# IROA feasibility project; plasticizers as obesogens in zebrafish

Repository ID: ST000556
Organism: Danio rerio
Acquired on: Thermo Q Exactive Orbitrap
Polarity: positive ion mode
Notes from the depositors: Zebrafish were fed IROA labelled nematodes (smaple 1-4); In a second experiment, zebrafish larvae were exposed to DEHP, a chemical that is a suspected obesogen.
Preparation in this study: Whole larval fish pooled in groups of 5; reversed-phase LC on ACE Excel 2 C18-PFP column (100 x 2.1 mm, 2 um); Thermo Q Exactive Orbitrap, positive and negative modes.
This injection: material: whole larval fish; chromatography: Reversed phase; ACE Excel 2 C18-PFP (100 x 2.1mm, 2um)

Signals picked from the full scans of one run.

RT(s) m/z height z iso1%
3 125.082 1.1e5 - -
3 86.035 5.6e4 - -
4 155.974 2.8e5 - -
4 121.966 1.7e5 - -
4 136.062 1.6e5 - -
4 184.964 1.4e5 - -
4 120.513 1.2e5 - -
4 85.051 1.1e5 - -
4 120.015 1.0e5 - -
4 121.051 7.9e4 - -
4 305.897 3.1e5 - -
4 197.000 2.6e5 - -
4 101.011 2.5e5 - -
4 225.991 1.1e5 - -
4 199.975 9.5e4 - -
4 165.982 8.9e4 - -
4 143.081 1.8e5 - -
4 130.533 1.7e5 - -
4 102.509 3.0e5 - -
4 168.988 2.7e5 - -
4 92.503 2.3e5 - -
4 201.991 2.1e5 - -
4 132.531 1.9e5 - -
4 213.982 1.9e5 - -
4 142.991 1.8e5 - -
4 133.972 1.8e5 - -
4 125.071 1.7e5 - -
4 318.886 1.7e5 - -
4 133.926 1.6e5 - -
4 116.107 1.5e5 - -
4 226.012 1.4e5 - -
4 170.960 1.4e5 - -
4 119.523 1.3e5 - -
4 96.515 1.3e5 - -
4 86.006 1.3e5 - -
4 70.991 1.2e5 - -
4 126.988 1.1e5 - -
4 117.959 1.1e5 - -
4 88.004 1.0e5 - -
4 117.102 8.9e4 - -
